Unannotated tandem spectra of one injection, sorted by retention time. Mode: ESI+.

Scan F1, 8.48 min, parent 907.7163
465.3543 | 1.000
466.3597 | 0.279
467.3615 | 0.196
603.5416 | 0.101
466.4614 | 0.069
271.0436 | 0.068
885.5775 | 0.068
715.1226 | 0.059
247.8851 | 0.054
353.2681 | 0.054
905.6080 | 0.054
602.3652 | 0.052
468.3481 | 0.051
261.9636 | 0.050
353.2386 | 0.050
416.0259 | 0.048
736.4953 | 0.047
820.4630 | 0.047
247.1595 | 0.046
335.9949 | 0.046
470.0318 | 0.045
903.5812 | 0.045
904.7169 | 0.045
409.2941 | 0.044
519.2562 | 0.044
466.5574 | 0.043
755.6363 | 0.043
552.3231 | 0.042
520.2550 | 0.041
865.4727 | 0.041

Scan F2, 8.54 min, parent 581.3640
581.3651 | 1.000
435.3050 | 0.376
385.2193 | 0.213
436.3057 | 0.167
240.1588 | 0.156
74.0976 | 0.119
467.3498 | 0.119
140.0694 | 0.117
442.0414 | 0.112
408.9919 | 0.110
467.1865 | 0.110
365.1786 | 0.108
578.0776 | 0.108
579.4406 | 0.103
107.9722 | 0.101
353.2828 | 0.099
465.3536 | 0.099
350.9328 | 0.094
296.9870 | 0.092
387.2261 | 0.092
495.1615 | 0.092
202.1042 | 0.090
282.2715 | 0.086
239.1652 | 0.084
187.0583 | 0.083
435.4125 | 0.081
507.5443 | 0.081
219.0339 | 0.079
311.0306 | 0.079
468.9585 | 0.079
520.2570 | 0.077
176.0608 | 0.075
519.2831 | 0.075
172.0300 | 0.073
357.1855 | 0.073
433.2830 | 0.073

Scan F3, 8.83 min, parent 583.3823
583.3788 | 1.000
239.1609 | 0.406
437.3208 | 0.406
385.2192 | 0.313
438.3235 | 0.300
109.1135 | 0.170
169.0474 | 0.159
313.2086 | 0.157
297.2992 | 0.150
581.6207 | 0.141
100.9135 | 0.137
184.8894 | 0.135
296.3642 | 0.128
367.2244 | 0.126
581.5294 | 0.124
176.0347 | 0.119
365.3031 | 0.117
421.3217 | 0.117
382.7682 | 0.115
359.1023 | 0.113
477.7779 | 0.113
530.6334 | 0.113
391.2033 | 0.110
449.2853 | 0.110
79.0054 | 0.108
171.0616 | 0.108
182.8999 | 0.108
387.2109 | 0.108
187.0622 | 0.106
171.0200 | 0.104
178.0529 | 0.104
244.1310 | 0.104
311.2380 | 0.104
221.1487 | 0.102
282.1750 | 0.102
429.3161 | 0.099

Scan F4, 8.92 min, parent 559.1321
559.1306 | 1.000
374.0952 | 0.184
199.1660 | 0.175
117.0936 | 0.151
118.0873 | 0.135
223.0661 | 0.130
339.2465 | 0.119
163.1442 | 0.114
459.8781 | 0.112
437.8649 | 0.110
279.0853 | 0.106
266.0890 | 0.101
300.8098 | 0.101
357.0643 | 0.101
183.1585 | 0.099
186.9961 | 0.097
197.1365 | 0.097
403.7756 | 0.097
228.2111 | 0.096
344.8052 | 0.094
475.3141 | 0.092
83.1019 | 0.090
211.0850 | 0.090
321.2430 | 0.090
360.2040 | 0.090
270.8183 | 0.088
333.1230 | 0.088
371.0945 | 0.088
181.1680 | 0.086
300.0621 | 0.086
283.0512 | 0.083
200.1793 | 0.077
373.0961 | 0.077
476.2941 | 0.077
557.3784 | 0.077
415.3498 | 0.076

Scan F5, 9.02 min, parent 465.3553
465.3548 | 1.000
353.2310 | 0.131
149.1360 | 0.093
276.9404 | 0.090
352.7758 | 0.090
177.0545 | 0.089
405.3066 | 0.082
242.2094 | 0.071
105.0694 | 0.067
463.4040 | 0.067
242.8440 | 0.065
184.8924 | 0.063
355.0721 | 0.059
368.3534 | 0.059
242.1166 | 0.056
252.1287 | 0.056
123.0750 | 0.055
463.3453 | 0.055
251.1007 | 0.054
307.2288 | 0.054
210.0896 | 0.051
332.1873 | 0.050
280.1421 | 0.048
176.0613 | 0.043
409.9906 | 0.043
348.3911 | 0.041
368.9717 | 0.037
375.1067 | 0.037
273.0041 | 0.030

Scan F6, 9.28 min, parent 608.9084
87.0455 | 1.000
261.1630 | 0.983
200.1198 | 0.879
319.2120 | 0.793
293.1492 | 0.646
281.2975 | 0.638
145.0804 | 0.561
176.9643 | 0.526
325.8119 | 0.526
175.0449 | 0.491
229.1334 | 0.491
604.2204 | 0.466
117.0933 | 0.457
203.1262 | 0.457
167.0682 | 0.448
421.1952 | 0.440
362.8301 | 0.431
399.2377 | 0.431
247.8944 | 0.422
382.2996 | 0.422
562.9932 | 0.422
435.2928 | 0.405
417.2511 | 0.396
103.8887 | 0.388
311.2942 | 0.388
453.2972 | 0.379
412.4167 | 0.371
230.9938 | 0.362
574.3801 | 0.362
175.1312 | 0.354
257.7272 | 0.354
227.0079 | 0.345
408.2409 | 0.345
606.5437 | 0.345
162.9975 | 0.328
381.2890 | 0.319

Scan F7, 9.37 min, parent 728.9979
685.4331 | 1.000
686.4337 | 0.473
687.4313 | 0.161
685.5148 | 0.120
184.0768 | 0.106
727.4506 | 0.105
726.5052 | 0.098
729.0045 | 0.086
688.4414 | 0.079
589.4789 | 0.061
222.1312 | 0.059
543.8386 | 0.059
715.1753 | 0.057
703.4402 | 0.056
133.0867 | 0.055
360.7579 | 0.055
400.8320 | 0.055
525.8359 | 0.055
686.5316 | 0.054
186.1213 | 0.052
290.9477 | 0.052
591.5322 | 0.052
685.6596 | 0.051
591.9932 | 0.050
117.0974 | 0.050
529.5577 | 0.050
575.5430 | 0.050
244.1651 | 0.047
563.4601 | 0.047
273.1815 | 0.044
433.8878 | 0.044
648.8167 | 0.044
204.1586 | 0.043
689.8379 | 0.043
175.1311 | 0.043
717.4897 | 0.043

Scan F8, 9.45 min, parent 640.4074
640.4050 | 1.000
200.1172 | 0.192
360.2036 | 0.147
201.1224 | 0.130
470.6875 | 0.121
637.4337 | 0.119
261.1671 | 0.111
229.1487 | 0.110
638.4512 | 0.105
81.0327 | 0.102
214.1399 | 0.096
634.4465 | 0.095
264.1725 | 0.092
287.1830 | 0.092
319.2113 | 0.089
512.1824 | 0.089
166.1011 | 0.087
185.1357 | 0.087
399.2382 | 0.086
451.2558 | 0.086
145.0866 | 0.084
175.1314 | 0.084
320.2244 | 0.084
487.3244 | 0.084
371.8986 | 0.082
618.0697 | 0.082
117.0848 | 0.081
637.3647 | 0.081
168.0900 | 0.079
458.6889 | 0.078
635.3230 | 0.078
87.0447 | 0.075
284.8330 | 0.075
294.3147 | 0.073
387.2270 | 0.073
595.6514 | 0.073

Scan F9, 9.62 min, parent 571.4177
571.4186 | 1.000
201.0463 | 0.130
279.1912 | 0.122
133.0823 | 0.119
153.0628 | 0.113
172.8030 | 0.111
460.4830 | 0.111
333.1879 | 0.108
431.2711 | 0.108
459.2638 | 0.108
338.8983 | 0.102
177.1153 | 0.100
184.8896 | 0.099
174.0439 | 0.097
287.1863 | 0.093
86.0949 | 0.091
230.1127 | 0.091
311.2524 | 0.091
569.5547 | 0.091
309.2775 | 0.089
185.8829 | 0.086
503.2953 | 0.086
283.1713 | 0.084
258.8233 | 0.082
432.1468 | 0.080
527.3739 | 0.078
386.0699 | 0.077
527.3420 | 0.077
346.7825 | 0.075
242.8439 | 0.073
393.1682 | 0.073
421.2895 | 0.073
172.9860 | 0.071
366.8516 | 0.069
258.2895 | 0.068
499.3784 | 0.068

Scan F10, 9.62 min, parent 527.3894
527.3899 | 1.000
81.0702 | 0.138
255.1077 | 0.119
184.8837 | 0.109
201.8645 | 0.103
57.0149 | 0.102
521.2652 | 0.102
166.1677 | 0.098
91.9823 | 0.096
233.0015 | 0.096
485.2858 | 0.095
413.3018 | 0.093
511.3639 | 0.093
364.4150 | 0.091
361.1700 | 0.089
163.1525 | 0.088
485.3866 | 0.086
236.1406 | 0.082
448.1572 | 0.077
490.6652 | 0.075
525.3762 | 0.075
387.2348 | 0.074
524.6156 | 0.074
190.9089 | 0.072
184.9896 | 0.070
297.1556 | 0.070
493.3771 | 0.068
508.4461 | 0.068
211.1281 | 0.065
283.2717 | 0.065
433.3295 | 0.065
319.1331 | 0.063
343.2340 | 0.063
245.8145 | 0.060
516.4969 | 0.060
525.3261 | 0.060

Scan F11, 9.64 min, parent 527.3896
527.3919 | 1.000
481.3785 | 0.080
184.8905 | 0.071
169.1328 | 0.070
253.1776 | 0.070
268.1061 | 0.070
340.1509 | 0.064
381.3191 | 0.062
451.0444 | 0.062
503.2238 | 0.060
525.4444 | 0.059
116.0781 | 0.058
227.2028 | 0.058
485.2856 | 0.056
525.2859 | 0.056
223.1637 | 0.055
302.8159 | 0.055
476.7359 | 0.049
251.1541 | 0.048
525.3975 | 0.048
347.1860 | 0.047
362.1263 | 0.047
371.2738 | 0.047
432.9694 | 0.043
508.4055 | 0.043
459.3147 | 0.042
249.9866 | 0.040
382.3291 | 0.040
357.9959 | 0.038
415.3977 | 0.036
466.2168 | 0.035
485.4127 | 0.034
350.2039 | 0.030
357.1914 | 0.029
376.8680 | 0.029
520.3486 | 0.029

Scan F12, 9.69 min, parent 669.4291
669.4275 | 1.000
87.0437 | 0.270
229.1461 | 0.108
200.1172 | 0.093
667.5664 | 0.091
101.0934 | 0.086
203.1267 | 0.086
285.8067 | 0.086
157.1195 | 0.085
171.1008 | 0.083
309.2040 | 0.083
667.4381 | 0.082
255.1521 | 0.077
337.2315 | 0.077
287.1795 | 0.076
237.1405 | 0.074
263.2040 | 0.074
667.4724 | 0.074
233.1777 | 0.073
531.3027 | 0.073
89.0508 | 0.072
629.4190 | 0.072
366.2578 | 0.070
219.9827 | 0.069
145.0877 | 0.068
540.6221 | 0.068
599.3978 | 0.068
90.9764 | 0.067
117.0869 | 0.067
201.1252 | 0.067
381.2494 | 0.067
665.4637 | 0.067
316.7157 | 0.065
417.2434 | 0.065
291.2058 | 0.064
491.1541 | 0.061

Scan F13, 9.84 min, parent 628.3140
497.2786 | 1.000
498.2787 | 0.476
628.3144 | 0.331
441.2221 | 0.076
499.2765 | 0.067
500.2839 | 0.061
497.3484 | 0.051
278.2352 | 0.045
429.2299 | 0.041
538.3087 | 0.041
393.2902 | 0.040
498.1217 | 0.040

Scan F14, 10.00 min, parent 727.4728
685.4351 | 1.000
686.4396 | 0.474
727.4739 | 0.207
200.1242 | 0.184
87.0439 | 0.164
687.4459 | 0.151
589.5218 | 0.128
685.5505 | 0.127
632.4160 | 0.101
120.9736 | 0.097
512.7637 | 0.092
221.1374 | 0.089
261.1734 | 0.089
316.7073 | 0.088
584.4927 | 0.084
656.1917 | 0.084
725.4691 | 0.082
725.7048 | 0.082
117.0903 | 0.081
139.0790 | 0.080
164.0198 | 0.080
359.8495 | 0.080
683.4603 | 0.078
685.2860 | 0.078
370.7691 | 0.077
706.7282 | 0.077
604.3881 | 0.076
724.5391 | 0.076
115.0738 | 0.074
341.3074 | 0.074
487.2373 | 0.074
603.4110 | 0.074
652.4085 | 0.073
687.5343 | 0.073
424.3641 | 0.072
341.3331 | 0.070

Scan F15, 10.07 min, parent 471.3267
471.3279 | 1.000
469.3907 | 0.233
182.8974 | 0.202
341.3473 | 0.191
394.2964 | 0.185
109.0996 | 0.177
469.2351 | 0.171
403.4437 | 0.149
107.9663 | 0.146
163.0561 | 0.146
287.1796 | 0.146
233.1472 | 0.141
110.8922 | 0.138
427.2966 | 0.138
299.2668 | 0.135
469.5453 | 0.126
275.0480 | 0.121
237.1191 | 0.115
296.2687 | 0.115
154.0876 | 0.110
289.7896 | 0.096
467.8281 | 0.093
453.1792 | 0.073
172.0304 | 0.065
278.0497 | 0.065

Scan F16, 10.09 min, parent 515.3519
513.4080 | 1.000
515.3542 | 0.539
184.8906 | 0.206
513.4805 | 0.163
207.0778 | 0.146
500.2761 | 0.144
505.4651 | 0.138
287.1459 | 0.130
181.9459 | 0.128
184.0634 | 0.123
513.3326 | 0.121
311.1893 | 0.117
283.2583 | 0.115
415.3492 | 0.115
469.3557 | 0.113
175.0367 | 0.111
471.2785 | 0.107
473.0236 | 0.107
275.1040 | 0.105
318.7923 | 0.105
363.7815 | 0.105
469.3040 | 0.103
499.3695 | 0.101
256.2775 | 0.095
512.3848 | 0.095
232.9833 | 0.093
322.2445 | 0.093
208.9471 | 0.091
331.6946 | 0.091
245.1231 | 0.089
471.3346 | 0.089
238.8518 | 0.086
480.2850 | 0.086
512.5109 | 0.084
193.1209 | 0.080
408.7838 | 0.080

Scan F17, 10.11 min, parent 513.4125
513.4124 | 1.000
117.0569 | 0.090
285.8135 | 0.088
510.8427 | 0.084
436.9456 | 0.082
135.0064 | 0.080
140.9559 | 0.080
469.3084 | 0.080
361.1701 | 0.077
246.0359 | 0.076
185.8884 | 0.066
381.8047 | 0.065
503.0457 | 0.064
448.0774 | 0.061
455.7941 | 0.061
470.3210 | 0.061
202.8713 | 0.059
378.7423 | 0.059
260.1619 | 0.057
304.8327 | 0.057
269.8114 | 0.056
338.7922 | 0.055
493.2712 | 0.055
283.2617 | 0.052
471.2743 | 0.052
405.1225 | 0.051
497.4213 | 0.051
376.4168 | 0.049
457.2978 | 0.049
337.3156 | 0.048
398.2894 | 0.048
455.3698 | 0.048
252.8773 | 0.047
217.0442 | 0.045
256.2655 | 0.045
281.7948 | 0.045

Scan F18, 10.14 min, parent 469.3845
469.3835 | 1.000
284.8178 | 0.092
429.3409 | 0.090
292.3398 | 0.078
212.2328 | 0.077
301.1817 | 0.071
109.0928 | 0.068
384.9686 | 0.068
236.0824 | 0.063
142.1194 | 0.062
409.2699 | 0.061
324.0346 | 0.060
176.0690 | 0.058
467.2861 | 0.057
242.1380 | 0.055
467.3353 | 0.055
466.3534 | 0.054
162.9062 | 0.052
244.8647 | 0.052
197.1556 | 0.050
451.4201 | 0.050
426.2859 | 0.044
443.4433 | 0.043
418.4744 | 0.041
370.3626 | 0.040
385.3513 | 0.040
115.1098 | 0.039
286.8392 | 0.038
313.1454 | 0.033
162.9595 | 0.030

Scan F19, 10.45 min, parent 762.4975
762.4979 | 1.000
216.9234 | 0.202
760.4962 | 0.196
98.0660 | 0.142
267.1655 | 0.142
288.1935 | 0.132
157.1198 | 0.126
371.2459 | 0.124
261.1078 | 0.122
430.9189 | 0.118
646.1395 | 0.118
131.0145 | 0.115
316.1277 | 0.115
430.2218 | 0.115
616.3933 | 0.115
686.4468 | 0.115
184.0689 | 0.113
231.1958 | 0.113
421.2432 | 0.113
226.9487 | 0.111
384.2389 | 0.109
506.2630 | 0.109
708.4540 | 0.109
393.7426 | 0.107
394.2911 | 0.107
740.5137 | 0.107
280.2642 | 0.105
588.5676 | 0.105
423.8953 | 0.103
701.5394 | 0.103
87.0434 | 0.101
185.0690 | 0.099
327.2085 | 0.099
380.8329 | 0.099
478.2506 | 0.097
336.9202 | 0.093

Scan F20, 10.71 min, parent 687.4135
687.4106 | 1.000
685.4423 | 0.213
549.4860 | 0.197
550.4811 | 0.135
671.7708 | 0.109
483.2544 | 0.094
302.8323 | 0.092
123.0922 | 0.084
437.9087 | 0.083
311.2268 | 0.079
612.4316 | 0.079
683.9388 | 0.079
685.6555 | 0.079
190.0413 | 0.077
434.2349 | 0.075
560.5137 | 0.075
237.2208 | 0.074
549.6339 | 0.073
111.1159 | 0.069
546.4445 | 0.069
458.2702 | 0.068
211.2083 | 0.067
516.9743 | 0.067
522.2035 | 0.066
386.1234 | 0.064
643.4239 | 0.064
164.0027 | 0.063
175.0308 | 0.063
646.9534 | 0.063
95.0830 | 0.062
120.9730 | 0.062
292.9750 | 0.062
456.8669 | 0.062
591.3634 | 0.061
659.4467 | 0.061
684.2975 | 0.060

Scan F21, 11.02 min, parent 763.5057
763.5103 | 1.000
171.1007 | 0.443
317.2076 | 0.437
228.8207 | 0.426
760.4891 | 0.394
408.7675 | 0.388
436.1646 | 0.383
233.1684 | 0.377
371.6800 | 0.377
156.0928 | 0.350
463.3925 | 0.334
244.1622 | 0.328
288.1944 | 0.322
417.2311 | 0.322
299.8723 | 0.317
362.9288 | 0.317
394.2358 | 0.317
488.3388 | 0.317
175.1392 | 0.312
561.9423 | 0.312
250.1753 | 0.306
490.8897 | 0.301
574.3805 | 0.301
669.1990 | 0.301
287.1795 | 0.295
286.9808 | 0.290
447.8499 | 0.290
718.4119 | 0.290
311.0139 | 0.284
431.2339 | 0.284
443.2426 | 0.273
558.7847 | 0.273
760.5846 | 0.273
226.9511 | 0.268
227.9495 | 0.262
445.6776 | 0.262

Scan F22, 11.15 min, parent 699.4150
699.4191 | 1.000
645.3658 | 0.314
226.9498 | 0.251
216.9281 | 0.178
244.1591 | 0.131
423.2460 | 0.131
642.6191 | 0.127
646.3637 | 0.126
186.1175 | 0.124
177.0729 | 0.114
158.9635 | 0.107
335.2921 | 0.107
628.9850 | 0.107
259.1655 | 0.102
501.3125 | 0.101
623.4384 | 0.101
454.7504 | 0.098
329.2443 | 0.093
371.1589 | 0.093
190.9088 | 0.091
697.5411 | 0.088
465.1872 | 0.086
559.4991 | 0.084
664.3532 | 0.084
563.4937 | 0.081
479.4744 | 0.079
532.9625 | 0.079
227.9705 | 0.078
310.9367 | 0.078
350.8143 | 0.078
669.4459 | 0.078
675.4772 | 0.078
261.1631 | 0.076
667.5030 | 0.076
697.7346 | 0.076
352.8091 | 0.074

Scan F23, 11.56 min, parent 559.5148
559.5133 | 1.000
226.9497 | 0.269
218.9138 | 0.244
90.9914 | 0.161
84.0029 | 0.139
259.1553 | 0.137
499.9902 | 0.126
549.3778 | 0.126
557.4189 | 0.126
150.9399 | 0.118
285.9639 | 0.118
515.3234 | 0.118
157.0800 | 0.114
284.8087 | 0.114
461.2968 | 0.114
518.9878 | 0.110
301.1673 | 0.106
158.9667 | 0.103
291.2321 | 0.101
452.0698 | 0.101
465.9239 | 0.101
254.9897 | 0.099
335.1347 | 0.097
90.9757 | 0.095
307.9670 | 0.093
281.6872 | 0.091
551.5980 | 0.091
124.8941 | 0.089
162.0494 | 0.089
295.9121 | 0.089
520.9915 | 0.089
523.1262 | 0.089
176.0660 | 0.087
556.0887 | 0.087
483.2197 | 0.085
134.0169 | 0.083

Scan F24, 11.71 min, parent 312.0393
176.0648 | 1.000
175.0315 | 0.769
175.0634 | 0.769
146.0576 | 0.574
174.0552 | 0.562
184.8925 | 0.479
81.9120 | 0.396
184.9926 | 0.385
107.9685 | 0.379
130.0634 | 0.343
188.0740 | 0.343
175.9507 | 0.337
177.1790 | 0.337
185.8913 | 0.331
203.1378 | 0.314
271.3191 | 0.314
228.1030 | 0.308
216.1060 | 0.302
159.9665 | 0.284
268.3377 | 0.284
90.9747 | 0.278
124.9835 | 0.266
74.9938 | 0.260
241.1063 | 0.260
177.0679 | 0.254
160.8351 | 0.243
310.2365 | 0.243
147.0629 | 0.237
176.0351 | 0.231
245.7619 | 0.219
253.9757 | 0.219
77.0040 | 0.213
310.3486 | 0.213
189.0747 | 0.207
108.9332 | 0.201
186.0757 | 0.136

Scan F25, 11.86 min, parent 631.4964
530.3726 | 1.000
474.3139 | 0.780
531.3781 | 0.762
226.9512 | 0.650
586.4362 | 0.636
475.3152 | 0.398
530.4479 | 0.265
533.3989 | 0.253
629.1068 | 0.238
158.9634 | 0.235
474.3779 | 0.217
587.4432 | 0.217
497.0622 | 0.211
177.9868 | 0.196
134.0219 | 0.193
532.3832 | 0.187
182.1106 | 0.181
265.1917 | 0.181
527.1732 | 0.178
628.1282 | 0.178
188.1721 | 0.175
585.5112 | 0.172
200.9571 | 0.169
397.9166 | 0.169
147.1158 | 0.166
354.9933 | 0.166
462.8751 | 0.166
494.3491 | 0.166
465.3333 | 0.163
157.1179 | 0.160
229.0615 | 0.157
175.0314 | 0.154
362.9441 | 0.154
373.8410 | 0.151
429.7781 | 0.151
495.3706 | 0.151

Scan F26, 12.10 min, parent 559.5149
559.5136 | 1.000
226.9510 | 0.349
158.9635 | 0.346
200.9524 | 0.337
515.3188 | 0.315
515.3549 | 0.315
211.0502 | 0.302
163.0257 | 0.290
216.9252 | 0.224
515.4226 | 0.224
241.0260 | 0.206
130.0452 | 0.184
90.9768 | 0.181
288.9173 | 0.181
87.0438 | 0.171
162.0500 | 0.168
256.0072 | 0.168
139.0883 | 0.165
411.2838 | 0.165
184.8924 | 0.159
189.0212 | 0.150
557.5594 | 0.150
373.2380 | 0.146
184.9794 | 0.143
218.0764 | 0.143
418.9916 | 0.143
539.1721 | 0.143
284.9942 | 0.140
148.9346 | 0.137
217.0824 | 0.137
516.3340 | 0.137
218.9235 | 0.134
207.9628 | 0.131
217.9267 | 0.131
252.8743 | 0.131
82.9570 | 0.128

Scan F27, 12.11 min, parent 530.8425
226.9517 | 1.000
158.9637 | 0.386
200.9506 | 0.174
324.9052 | 0.131
358.7790 | 0.125
184.8852 | 0.123
240.7853 | 0.123
325.0271 | 0.123
465.3549 | 0.123
488.3828 | 0.123
529.3391 | 0.119
329.0787 | 0.117
132.9883 | 0.111
136.0177 | 0.111
305.1349 | 0.111
249.8769 | 0.109
284.8264 | 0.107
464.9434 | 0.105
163.0003 | 0.101
216.1841 | 0.099
392.9438 | 0.099
90.9779 | 0.097
312.0405 | 0.097
528.3837 | 0.097
190.9310 | 0.095
233.1717 | 0.095
283.2585 | 0.095
176.0640 | 0.091
200.9168 | 0.091
343.2269 | 0.091
178.0267 | 0.089
313.0298 | 0.089
527.4473 | 0.089
162.0485 | 0.087
228.9653 | 0.087
331.1122 | 0.087

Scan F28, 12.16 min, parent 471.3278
471.3225 | 1.000
469.3719 | 0.284
175.0338 | 0.253
132.9835 | 0.176
426.2897 | 0.168
226.9490 | 0.162
293.0742 | 0.156
193.0432 | 0.153
287.1825 | 0.151
313.2085 | 0.142
210.0459 | 0.139
406.2910 | 0.139
168.9878 | 0.136
200.9473 | 0.136
216.9296 | 0.136
161.0414 | 0.134
184.9839 | 0.134
227.9852 | 0.131
175.8474 | 0.128
357.0745 | 0.128
370.2322 | 0.128
150.9914 | 0.125
158.9619 | 0.122
468.2918 | 0.122
427.2654 | 0.119
122.0909 | 0.116
137.0069 | 0.111
345.7166 | 0.111
184.8914 | 0.108
343.0052 | 0.108
176.0873 | 0.099
468.4639 | 0.097
377.2227 | 0.094
296.9050 | 0.091
322.8296 | 0.077
403.2993 | 0.074

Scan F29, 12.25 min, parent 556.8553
216.9227 | 1.000
226.9469 | 0.989
158.9628 | 0.661
218.9167 | 0.639
509.5074 | 0.472
352.8953 | 0.411
269.9898 | 0.395
372.3840 | 0.367
416.9859 | 0.361
299.3069 | 0.355
145.0847 | 0.339
473.0432 | 0.333
148.0376 | 0.311
213.1046 | 0.311
399.2841 | 0.311
134.9966 | 0.306
258.0584 | 0.306
301.9816 | 0.300
553.8358 | 0.300
554.3641 | 0.300
554.4237 | 0.300
242.2856 | 0.289
284.0137 | 0.289
286.9051 | 0.289
324.8965 | 0.289
223.0292 | 0.278
229.2169 | 0.278
287.9840 | 0.278
428.9935 | 0.267
554.8626 | 0.267
432.1904 | 0.256
551.4851 | 0.256
205.0992 | 0.250
283.1032 | 0.250
418.9855 | 0.250
508.3677 | 0.250

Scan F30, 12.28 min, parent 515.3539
515.3505 | 1.000
177.0490 | 0.244
175.0328 | 0.228
176.0632 | 0.218
226.9480 | 0.139
169.1017 | 0.128
250.8831 | 0.117
256.2963 | 0.116
216.9181 | 0.110
320.8576 | 0.108
333.9428 | 0.103
427.2715 | 0.095
275.1763 | 0.094
169.1430 | 0.092
310.9681 | 0.092
469.3032 | 0.092
208.9585 | 0.088
255.1329 | 0.088
470.3119 | 0.086
240.8497 | 0.083
312.0347 | 0.083
411.2791 | 0.083
413.2489 | 0.083
475.4128 | 0.083
162.0503 | 0.081
383.0094 | 0.081
260.8162 | 0.079
340.3524 | 0.079
474.2865 | 0.079
309.0675 | 0.077
158.9620 | 0.075
242.8468 | 0.075
471.2824 | 0.075
513.4705 | 0.075
424.2320 | 0.073
227.9554 | 0.072

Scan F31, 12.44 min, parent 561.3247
559.5154 | 1.000
561.3250 | 0.802
559.3759 | 0.450
90.9775 | 0.291
176.0641 | 0.268
158.9648 | 0.252
228.9594 | 0.171
379.2032 | 0.167
162.0526 | 0.160
355.0461 | 0.160
175.0316 | 0.146
360.9929 | 0.146
233.1111 | 0.137
287.9755 | 0.135
515.3264 | 0.131
360.1511 | 0.128
522.3829 | 0.128
218.9170 | 0.126
469.3261 | 0.126
516.3168 | 0.126
196.1385 | 0.124
172.9783 | 0.119
457.2746 | 0.117
258.9612 | 0.110
172.0361 | 0.108
200.9507 | 0.108
310.8811 | 0.108
503.2513 | 0.108
559.2790 | 0.108
222.9740 | 0.106
479.6797 | 0.101
515.3750 | 0.101
280.9614 | 0.099
458.2765 | 0.099
310.3170 | 0.097
226.9515 | 0.095

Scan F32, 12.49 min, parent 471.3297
471.3316 | 1.000
269.0063 | 0.193
178.8158 | 0.121
162.0529 | 0.119
296.3552 | 0.119
176.0685 | 0.107
140.9611 | 0.102
405.1678 | 0.093
453.1595 | 0.088
134.0200 | 0.086
400.9930 | 0.082
175.0346 | 0.079
128.9506 | 0.077
336.9881 | 0.077
200.9455 | 0.075
210.0556 | 0.075
469.3860 | 0.075
132.9864 | 0.072
202.0149 | 0.063
468.3242 | 0.058

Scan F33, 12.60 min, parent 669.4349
226.9523 | 1.000
669.4384 | 0.869
430.9109 | 0.472
294.9417 | 0.313
362.9233 | 0.288
666.6696 | 0.243
316.7220 | 0.232
242.9734 | 0.204
340.0254 | 0.196
200.9517 | 0.187
260.2477 | 0.187
589.9143 | 0.179
334.3782 | 0.176
301.1604 | 0.173
377.2475 | 0.173
117.0888 | 0.170
130.1581 | 0.170
247.8314 | 0.170
459.7909 | 0.170
666.9930 | 0.168
276.9264 | 0.165
291.1745 | 0.165
467.1648 | 0.165
667.5464 | 0.165
283.0167 | 0.162
362.9582 | 0.162
248.1695 | 0.159
243.9399 | 0.156
301.8853 | 0.156
466.9156 | 0.156
307.1686 | 0.154
330.8723 | 0.154
437.1729 | 0.154
667.4117 | 0.154
312.0411 | 0.148
399.3284 | 0.148

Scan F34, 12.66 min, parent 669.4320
226.9495 | 1.000
669.4283 | 0.643
158.9626 | 0.230
200.1168 | 0.198
226.9854 | 0.187
145.0803 | 0.168
294.9352 | 0.166
667.4055 | 0.161
273.1879 | 0.154
375.0366 | 0.154
326.7776 | 0.147
89.9722 | 0.145
216.9195 | 0.145
238.9743 | 0.141
220.1770 | 0.138
326.8690 | 0.134
466.9633 | 0.134
498.9111 | 0.131
598.8616 | 0.131
182.1210 | 0.129
467.2125 | 0.129
533.0720 | 0.129
270.0035 | 0.127
631.0099 | 0.127
531.0085 | 0.124
317.0903 | 0.120
667.4969 | 0.120
545.0258 | 0.117
200.8346 | 0.115
287.9915 | 0.115
451.2549 | 0.115
604.9874 | 0.115
200.9473 | 0.113
283.2679 | 0.113
322.9759 | 0.113
337.9066 | 0.113

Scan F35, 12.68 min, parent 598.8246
226.9498 | 1.000
158.9650 | 0.209
135.0017 | 0.196
200.9559 | 0.170
596.3677 | 0.168
573.8739 | 0.163
298.0219 | 0.140
371.1705 | 0.135
175.9710 | 0.125
381.3297 | 0.125
543.5317 | 0.125
161.0185 | 0.120
259.9687 | 0.120
184.8890 | 0.116
596.1590 | 0.116
90.9765 | 0.114
176.0643 | 0.112
308.9060 | 0.112
188.8839 | 0.110
596.8824 | 0.110
256.9062 | 0.108
532.4976 | 0.108
71.9604 | 0.105
124.0955 | 0.105
328.8936 | 0.105
255.0561 | 0.103
291.9789 | 0.101
227.9518 | 0.099
337.9208 | 0.097
360.3307 | 0.097
324.0446 | 0.095
414.0768 | 0.095
414.7890 | 0.092
505.3294 | 0.092
162.9895 | 0.090
386.9480 | 0.090

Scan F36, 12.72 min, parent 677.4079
677.4139 | 1.000
226.9512 | 0.317
200.9482 | 0.252
493.0296 | 0.228
336.9258 | 0.203
272.0305 | 0.200
675.5246 | 0.188
80.9488 | 0.178
251.0194 | 0.178
607.3295 | 0.178
146.9161 | 0.175
236.9361 | 0.169
263.9857 | 0.169
312.8967 | 0.169
402.9577 | 0.166
312.0393 | 0.163
405.9641 | 0.160
421.0335 | 0.157
276.0122 | 0.154
234.8965 | 0.148
538.9931 | 0.145
551.3489 | 0.145
134.9975 | 0.141
408.2866 | 0.141
422.2622 | 0.141
540.4387 | 0.141
176.0511 | 0.138
181.9447 | 0.135
413.3109 | 0.135
471.9532 | 0.135
477.9839 | 0.135
510.5474 | 0.132
158.9651 | 0.129
334.2310 | 0.129
80.9613 | 0.126
388.8257 | 0.126

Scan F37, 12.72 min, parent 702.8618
226.9508 | 1.000
216.9253 | 0.179
294.9370 | 0.172
227.9535 | 0.143
158.9665 | 0.138
368.8924 | 0.113
230.0439 | 0.108
277.1429 | 0.101
643.4124 | 0.101
698.9513 | 0.099
117.0894 | 0.096
532.0375 | 0.095
99.0771 | 0.093
201.2470 | 0.091
532.9871 | 0.091
358.9454 | 0.088
698.4877 | 0.088
175.0292 | 0.086
198.9243 | 0.086
650.7347 | 0.085
290.9590 | 0.081
381.9028 | 0.081
662.3737 | 0.081
132.9909 | 0.078
163.9945 | 0.078
340.8856 | 0.078
311.1725 | 0.076
430.9008 | 0.076
579.9747 | 0.076
363.9266 | 0.075
538.4763 | 0.075
659.5424 | 0.075
302.0113 | 0.073
204.1366 | 0.071
298.0203 | 0.071
699.9491 | 0.071

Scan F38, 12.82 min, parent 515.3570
515.3571 | 1.000
143.0137 | 0.249
262.8752 | 0.162
243.0269 | 0.143
137.0583 | 0.139
107.9684 | 0.127
115.0194 | 0.127
177.0545 | 0.125
344.3400 | 0.125
184.8897 | 0.109
199.1427 | 0.109
479.3616 | 0.109
106.9463 | 0.105
176.0647 | 0.101
473.0195 | 0.095
321.9807 | 0.093
116.0718 | 0.089
158.9647 | 0.089
243.9357 | 0.089
242.9219 | 0.085
513.3936 | 0.083
80.9486 | 0.081
428.2835 | 0.081
431.3498 | 0.081
80.9128 | 0.079
337.7868 | 0.079
415.8114 | 0.079
469.3042 | 0.079
473.2703 | 0.079
512.4391 | 0.079
226.9513 | 0.077
379.7876 | 0.073
185.8966 | 0.071
91.0031 | 0.069
251.0031 | 0.067
438.2057 | 0.065

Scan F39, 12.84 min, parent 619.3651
619.3665 | 1.000
574.3574 | 0.213
240.9612 | 0.178
537.4413 | 0.164
570.3956 | 0.156
313.1846 | 0.150
158.9648 | 0.143
200.9450 | 0.140
616.8056 | 0.138
268.8231 | 0.135
374.2027 | 0.135
555.3976 | 0.135
617.8231 | 0.129
345.1411 | 0.126
515.3189 | 0.126
409.1544 | 0.124
527.4429 | 0.124
532.3576 | 0.124
615.9715 | 0.124
371.2398 | 0.119
615.5782 | 0.117
502.7652 | 0.112
127.0409 | 0.110
617.4570 | 0.107
195.1069 | 0.105
537.3781 | 0.105
578.3328 | 0.105
458.1955 | 0.103
538.4225 | 0.103
594.4056 | 0.103
616.5972 | 0.103
311.2877 | 0.100
538.3868 | 0.100
392.7863 | 0.096
480.2501 | 0.091
561.2410 | 0.089

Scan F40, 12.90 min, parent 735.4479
735.4503 | 1.000
226.9534 | 0.301
697.4825 | 0.204
290.1855 | 0.153
668.0115 | 0.141
271.0077 | 0.139
200.1171 | 0.137
597.4913 | 0.137
164.0067 | 0.134
733.4752 | 0.134
577.5323 | 0.127
415.2154 | 0.123
576.4977 | 0.123
184.0714 | 0.120
537.4260 | 0.120
417.2595 | 0.116
680.4670 | 0.116
176.0661 | 0.113
599.5151 | 0.113
677.3851 | 0.111
288.1910 | 0.109
185.9913 | 0.104
669.2350 | 0.104
465.3459 | 0.102
534.8412 | 0.102
575.5072 | 0.102
554.3807 | 0.100
461.0205 | 0.095
347.0156 | 0.093
431.9235 | 0.093
227.0619 | 0.090
307.9050 | 0.090
539.3931 | 0.090
693.7285 | 0.090
538.3954 | 0.088
363.9330 | 0.086

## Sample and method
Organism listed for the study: Homo sapiens
MS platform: maXis
Preparation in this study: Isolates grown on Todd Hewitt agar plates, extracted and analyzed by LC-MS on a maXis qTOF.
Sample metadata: medium: Todd Hewitt agar; material: clinical isolate from cystic fibrosis patient
Project: CF Strains Todd Hewitt Agar
Tags: Cystic fibrosis, bacterial isolates
Accession: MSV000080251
